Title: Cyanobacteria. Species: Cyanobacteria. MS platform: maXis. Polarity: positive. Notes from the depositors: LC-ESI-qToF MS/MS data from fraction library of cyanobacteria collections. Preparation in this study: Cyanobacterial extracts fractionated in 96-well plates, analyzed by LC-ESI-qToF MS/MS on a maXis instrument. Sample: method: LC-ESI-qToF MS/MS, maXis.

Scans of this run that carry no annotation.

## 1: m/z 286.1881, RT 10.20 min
97.101, 7; 125.098, 8; 215.196, 6; 219.993, 6; 220.212, 12;
241.041, 6; 243.888, 8; 266.285, 12; 284.295, 100

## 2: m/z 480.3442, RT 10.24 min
105.072, 45; 146.069, 47; 161.137, 53; 165.071, 47; 165.102, 55;
234.184, 47; 254.139, 52; 270.319, 86; 413.264, 61; 437.023, 47;
463.254, 49; 474.786, 60; 477.235, 46; 477.322, 100

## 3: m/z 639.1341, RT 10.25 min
158.964, 100; 200.952, 29; 223.094, 26; 226.951, 34; 261.129, 29;
298.909, 27; 317.209, 36; 354.880, 32; 355.124, 29; 371.178, 29;
388.241, 31; 515.293, 29; 569.324, 43; 637.405, 29

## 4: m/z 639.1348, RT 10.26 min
150.131, 66; 158.965, 100; 189.131, 73; 227.955, 73; 261.126, 70;
268.931, 67; 283.253, 78; 284.272, 67; 368.036, 69; 396.183, 72;
430.907, 67; 571.229, 78; 578.334, 76; 620.607, 67

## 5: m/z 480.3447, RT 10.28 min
223.100, 75; 242.278, 88; 243.211, 54; 263.150, 56; 313.170, 56;
315.163, 54; 369.791, 58; 440.299, 63; 441.294, 80; 442.302, 54;
448.266, 62; 474.301, 54; 477.286, 100; 478.784, 67

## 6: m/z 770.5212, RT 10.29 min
158.968, 39; 159.971, 19; 199.881, 18; 200.861, 19; 226.955, 100;
311.204, 24; 362.930, 26; 413.256, 27; 430.915, 56; 498.909, 63;
566.896, 41; 618.769, 20; 634.868, 33; 767.499, 23

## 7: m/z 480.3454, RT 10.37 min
129.991, 69; 217.182, 63; 226.257, 69; 270.150, 90; 282.296, 62;
379.289, 60; 412.952, 75; 413.265, 100; 440.186, 65; 441.289, 90;
446.271, 74; 460.296, 60; 462.429, 60; 477.296, 60

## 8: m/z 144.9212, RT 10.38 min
79.028, 5; 103.955, 72; 105.954, 25; 114.129, 8; 121.967, 42;
122.967, 6; 123.963, 38; 131.963, 100; 133.959, 55

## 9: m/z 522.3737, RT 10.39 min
146.072, 66; 160.049, 72; 179.100, 72; 186.894, 72; 226.948, 100;
239.991, 69; 301.216, 66; 388.854, 65; 473.893, 75; 485.300, 66;
503.306, 75; 519.830, 65; 520.326, 71; 520.589, 77

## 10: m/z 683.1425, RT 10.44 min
129.986, 59; 189.126, 68; 211.171, 60; 219.960, 87; 226.952, 100;
227.964, 81; 243.137, 57; 320.866, 65; 518.547, 59; 543.913, 71;
611.331, 60; 615.333, 84; 679.508, 63; 679.638, 85

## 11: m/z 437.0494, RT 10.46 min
167.111, 39; 179.140, 38; 250.132, 44; 252.871, 100; 272.951, 36;
273.060, 37; 282.316, 35; 320.864, 50; 349.822, 43; 371.164, 77;
434.892, 36; 435.225, 37; 435.282, 44; 435.342, 35

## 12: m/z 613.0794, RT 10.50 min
158.971, 37; 174.159, 46; 217.790, 37; 284.263, 37; 284.296, 41;
300.985, 38; 304.215, 38; 373.163, 41; 408.037, 41; 564.046, 37;
607.935, 38; 610.474, 41; 611.354, 40; 611.421, 100

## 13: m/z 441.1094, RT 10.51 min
171.117, 33; 184.889, 31; 213.183, 42; 315.104, 33; 331.160, 32;
342.951, 37; 371.854, 32; 372.821, 35; 395.270, 35; 401.284, 49;
438.236, 100; 439.241, 64; 439.285, 32; 439.336, 63

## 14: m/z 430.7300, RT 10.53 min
123.115, 5; 134.087, 5; 141.163, 4; 158.965, 22; 226.953, 100;
227.953, 6; 228.958, 5; 362.926, 6; 363.191, 5; 371.219, 4;
415.262, 6; 427.514, 4; 428.285, 11; 428.733, 4

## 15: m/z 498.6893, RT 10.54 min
129.989, 10; 158.961, 23; 175.019, 11; 226.951, 100; 266.028, 9;
362.930, 15; 430.945, 10; 437.768, 9; 460.246, 9; 494.567, 9;
495.362, 10; 495.567, 39; 496.574, 19; 496.834, 9

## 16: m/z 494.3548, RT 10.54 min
108.113, 31; 129.990, 31; 141.130, 32; 184.890, 27; 226.954, 100;
242.288, 28; 257.965, 24; 349.182, 31; 413.264, 24; 423.270, 24;
462.238, 29; 491.367, 24; 492.550, 28; 492.809, 38

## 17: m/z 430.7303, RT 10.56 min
158.965, 23; 197.119, 7; 226.951, 100; 227.962, 7; 239.092, 6;
240.899, 6; 259.037, 6; 261.088, 6; 294.942, 14; 328.178, 7;
362.921, 10; 427.281, 10; 428.284, 19; 428.371, 7

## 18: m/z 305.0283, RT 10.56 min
92.986, 47; 158.964, 53; 190.085, 45; 205.164, 37; 225.109, 42;
254.829, 36; 289.718, 42; 302.129, 40; 303.104, 100; 303.147, 48;
303.209, 39

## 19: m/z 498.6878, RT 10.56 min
158.966, 13; 184.886, 16; 207.147, 9; 226.952, 100; 227.988, 9;
228.965, 11; 294.939, 10; 333.125, 9; 362.926, 26; 366.991, 10;
434.299, 10; 457.313, 10; 495.567, 18; 496.581, 11

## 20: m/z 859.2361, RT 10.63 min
180.907, 4; 226.949, 6; 265.964, 5; 315.157, 3; 316.175, 4;
388.857, 4; 406.952, 4; 441.298, 100; 442.300, 36; 442.888, 4;
444.309, 4; 485.208, 4; 791.741, 4; 857.514, 4

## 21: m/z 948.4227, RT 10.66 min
226.953, 47; 265.963, 16; 343.227, 10; 364.932, 12; 378.922, 11;
441.299, 100; 442.303, 47; 526.395, 9; 561.393, 10; 566.884, 12;
676.867, 9; 677.798, 9; 827.361, 10; 944.584, 11

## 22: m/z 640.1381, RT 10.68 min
130.161, 72; 197.066, 65; 236.208, 75; 248.219, 62; 283.263, 78;
298.924, 65; 404.912, 65; 430.904, 100; 441.297, 76; 480.577, 67;
483.273, 70; 522.170, 65; 569.311, 68; 587.307, 65

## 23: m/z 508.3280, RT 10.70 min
139.076, 8; 226.955, 14; 256.266, 27; 271.142, 10; 284.292, 20;
285.301, 8; 306.892, 8; 370.788, 8; 399.404, 8; 441.298, 100;
442.299, 23; 505.523, 14; 506.406, 10; 508.331, 26

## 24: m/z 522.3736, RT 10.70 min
142.874, 25; 151.043, 27; 184.890, 37; 252.880, 27; 333.198, 27;
371.255, 24; 395.120, 23; 441.295, 100; 442.306, 26; 491.331, 27;
504.398, 24; 518.375, 26; 520.297, 34; 520.581, 45

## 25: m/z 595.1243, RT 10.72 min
129.989, 60; 173.082, 100; 212.240, 53; 283.203, 64; 388.850, 78;
389.855, 74; 430.907, 73; 456.279, 55; 456.842, 82; 492.545, 84;
525.290, 72; 538.306, 70; 592.891, 61; 593.349, 71

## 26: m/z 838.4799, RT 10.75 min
158.963, 25; 226.952, 100; 296.995, 13; 331.242, 9; 362.927, 19;
430.914, 15; 481.807, 10; 498.896, 12; 566.884, 52; 634.873, 24;
702.854, 31; 770.856, 11; 771.491, 16; 772.495, 11

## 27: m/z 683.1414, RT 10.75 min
159.011, 51; 211.144, 45; 226.954, 81; 234.238, 50; 266.109, 44;
267.149, 69; 295.194, 49; 362.932, 59; 420.824, 43; 522.947, 50;
614.339, 100; 664.443, 58; 679.384, 48; 681.385, 47

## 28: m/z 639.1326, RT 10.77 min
129.056, 73; 137.116, 57; 214.157, 62; 229.972, 67; 283.262, 83;
295.191, 61; 311.299, 63; 362.921, 88; 432.912, 81; 454.334, 57;
539.341, 71; 569.314, 68; 636.731, 69; 637.399, 100

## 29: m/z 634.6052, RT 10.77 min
122.102, 10; 158.969, 22; 215.125, 18; 226.952, 100; 275.112, 13;
294.279, 11; 294.933, 17; 362.923, 53; 365.277, 16; 430.912, 40;
498.906, 12; 547.348, 12; 617.416, 12; 621.917, 11

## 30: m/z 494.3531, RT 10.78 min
204.084, 25; 220.918, 26; 226.954, 100; 273.803, 28; 283.800, 22;
288.926, 22; 318.785, 23; 362.922, 23; 393.202, 23; 423.151, 21;
455.304, 21; 477.235, 28; 491.285, 27; 492.539, 26

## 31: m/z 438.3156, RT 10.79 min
99.084, 67; 179.110, 70; 186.893, 67; 189.017, 67; 191.113, 64;
242.285, 86; 268.302, 63; 303.001, 63; 309.980, 63; 350.891, 64;
369.217, 64; 417.776, 64; 433.204, 100; 434.298, 96

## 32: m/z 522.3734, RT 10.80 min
95.085, 52; 97.122, 52; 184.890, 55; 252.877, 97; 270.317, 54;
306.890, 54; 317.908, 52; 327.205, 53; 329.347, 53; 349.189, 58;
388.849, 61; 441.294, 100; 503.311, 63; 519.408, 50

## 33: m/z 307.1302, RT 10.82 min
305.159, 100; 305.322, 3

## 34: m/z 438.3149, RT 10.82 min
214.253, 92; 232.988, 63; 289.227, 100; 300.983, 72; 301.185, 83;
315.148, 65; 316.153, 60; 320.867, 67; 334.714, 68; 338.131, 62;
371.149, 93; 408.270, 90; 435.289, 73; 436.320, 88

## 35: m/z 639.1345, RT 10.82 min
158.965, 71; 184.886, 41; 197.981, 43; 226.955, 63; 232.976, 42;
283.263, 100; 287.186, 49; 294.934, 45; 301.966, 42; 333.957, 43;
362.928, 53; 430.912, 67; 569.306, 58; 637.416, 80

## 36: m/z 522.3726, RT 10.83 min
129.989, 56; 133.088, 49; 184.893, 82; 185.891, 54; 270.985, 52;
320.865, 100; 330.866, 53; 388.847, 84; 405.857, 57; 441.291, 75;
442.893, 56; 477.319, 65; 479.316, 53; 518.360, 56

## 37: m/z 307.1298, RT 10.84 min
164.893, 5; 181.079, 4; 188.992, 3; 304.990, 4; 305.109, 4;
305.159, 100; 305.216, 5; 305.302, 4

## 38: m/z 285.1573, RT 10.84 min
49.065, 5; 113.145, 5; 149.136, 5; 153.126, 5; 177.164, 5;
187.174, 5; 191.179, 5; 215.061, 5; 216.919, 6; 237.234, 5;
257.247, 100; 258.255, 23; 275.260, 7; 283.195, 6

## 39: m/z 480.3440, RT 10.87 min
173.055, 9; 242.284, 14; 245.237, 11; 276.965, 9; 337.151, 12;
399.257, 9; 405.185, 10; 423.692, 9; 438.278, 9; 441.299, 100;
442.302, 29; 464.415, 8; 477.139, 11; 477.311, 9

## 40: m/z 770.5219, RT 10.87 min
106.900, 12; 158.968, 49; 226.952, 100; 226.981, 22; 227.952, 26;
228.960, 12; 362.925, 17; 363.971, 12; 430.917, 25; 485.363, 14;
498.898, 48; 566.900, 13; 634.879, 21; 766.564, 13

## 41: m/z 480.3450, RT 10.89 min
181.082, 7; 207.098, 7; 209.120, 8; 228.273, 7; 230.912, 7;
240.269, 9; 243.939, 8; 252.885, 8; 371.294, 10; 441.299, 100;
442.301, 27; 476.350, 8; 477.293, 15; 478.309, 13

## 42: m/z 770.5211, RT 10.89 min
158.964, 27; 165.018, 11; 220.215, 10; 226.954, 100; 292.976, 10;
313.185, 9; 362.923, 23; 430.911, 31; 451.890, 10; 498.901, 25;
566.889, 13; 567.890, 16; 634.881, 20; 702.872, 11

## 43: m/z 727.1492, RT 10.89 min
184.893, 73; 224.208, 44; 226.949, 100; 265.178, 42; 265.967, 44;
320.865, 42; 327.173, 42; 349.041, 42; 422.243, 50; 523.335, 73;
610.717, 45; 658.833, 41; 686.430, 65; 686.625, 45

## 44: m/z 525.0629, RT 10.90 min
106.068, 19; 127.112, 17; 131.073, 16; 184.887, 17; 238.907, 17;
320.865, 23; 388.851, 42; 455.309, 20; 516.112, 23; 522.594, 100;
522.703, 18; 523.266, 15; 523.338, 15; 523.396, 28

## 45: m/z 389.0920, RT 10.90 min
129.986, 46; 184.897, 54; 186.894, 42; 253.069, 41; 262.112, 40;
295.188, 40; 314.196, 54; 333.195, 46; 333.280, 40; 371.227, 100;
373.952, 46; 374.240, 72; 375.238, 75; 387.191, 59

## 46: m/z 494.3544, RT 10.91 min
127.147, 9; 158.967, 10; 226.951, 62; 242.260, 10; 275.110, 12;
294.947, 10; 362.925, 17; 407.214, 10; 437.502, 10; 439.315, 9;
455.310, 100; 455.510, 10; 456.312, 12; 491.310, 15

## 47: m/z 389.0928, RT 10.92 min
101.927, 60; 133.086, 94; 149.026, 54; 184.893, 71; 249.884, 51;
252.873, 50; 305.289, 61; 311.148, 47; 373.230, 76; 374.233, 100;
387.188, 56; 387.256, 54; 387.309, 57; 389.097, 59

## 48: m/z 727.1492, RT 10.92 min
136.113, 72; 148.121, 47; 216.093, 56; 252.964, 46; 268.896, 48;
320.865, 69; 342.785, 45; 420.009, 45; 430.905, 50; 638.853, 46;
658.378, 49; 660.847, 46; 685.435, 100; 725.442, 60

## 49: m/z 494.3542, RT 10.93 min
127.150, 10; 139.074, 9; 226.952, 65; 242.245, 12; 242.285, 11;
309.820, 9; 329.167, 9; 364.419, 9; 410.152, 9; 453.794, 11;
455.314, 100; 456.313, 27; 492.545, 13; 492.598, 10

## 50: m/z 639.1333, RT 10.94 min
185.132, 52; 197.967, 54; 201.071, 52; 283.267, 100; 333.269, 52;
362.933, 55; 430.929, 79; 517.329, 55; 558.239, 51; 583.484, 62;
631.125, 49; 636.389, 63; 637.325, 87; 637.398, 82

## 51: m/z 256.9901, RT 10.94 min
117.959, 55; 168.847, 74; 226.150, 72; 229.110, 62; 239.150, 100;
255.125, 58; 255.156, 63

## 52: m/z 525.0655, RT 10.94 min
107.968, 18; 145.119, 27; 184.895, 20; 186.899, 23; 252.874, 19;
282.327, 21; 346.250, 18; 455.322, 82; 455.392, 18; 456.316, 64;
494.528, 20; 522.314, 22; 522.598, 100; 523.407, 20

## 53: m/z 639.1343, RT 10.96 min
158.966, 49; 173.160, 27; 184.105, 29; 200.954, 37; 203.043, 28;
226.953, 100; 258.157, 30; 265.963, 33; 294.942, 28; 312.313, 36;
437.880, 27; 531.275, 30; 569.321, 28; 637.355, 35

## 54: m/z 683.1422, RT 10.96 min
123.096, 39; 129.993, 36; 158.968, 100; 184.908, 45; 226.952, 60;
265.961, 74; 309.291, 45; 427.289, 40; 480.896, 40; 515.913, 38;
566.885, 37; 573.336, 41; 613.339, 48; 681.428, 54

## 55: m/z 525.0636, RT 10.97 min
141.168, 16; 184.889, 19; 228.229, 14; 252.879, 17; 320.864, 25;
327.184, 16; 347.284, 16; 388.859, 20; 443.292, 15; 455.310, 60;
456.316, 28; 461.058, 21; 521.830, 15; 522.600, 100

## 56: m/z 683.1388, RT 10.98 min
148.114, 100; 169.103, 77; 176.935, 80; 243.945, 80; 295.256, 75;
325.074, 75; 325.684, 88; 362.923, 73; 430.915, 86; 497.300, 94;
601.285, 75; 613.332, 97; 680.400, 77; 680.755, 77

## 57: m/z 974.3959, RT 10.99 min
158.966, 17; 226.950, 100; 265.962, 15; 294.936, 13; 362.934, 21;
395.143, 9; 430.916, 15; 444.998, 9; 469.915, 10; 498.903, 15;
702.859, 31; 770.839, 16; 771.844, 18; 838.815, 12

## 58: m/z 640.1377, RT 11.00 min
107.074, 55; 129.060, 68; 135.008, 63; 158.964, 82; 203.034, 57;
215.152, 57; 219.079, 61; 265.964, 56; 283.253, 55; 319.212, 67;
493.769, 64; 570.321, 100; 610.854, 77; 636.421, 58

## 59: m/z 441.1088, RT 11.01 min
438.501, 100; 439.505, 45

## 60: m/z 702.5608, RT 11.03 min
129.988, 17; 158.963, 24; 226.949, 53; 228.146, 10; 228.954, 9;
271.077, 12; 354.182, 9; 362.927, 32; 430.909, 100; 491.341, 10;
498.902, 27; 566.888, 15; 683.121, 10; 699.417, 11
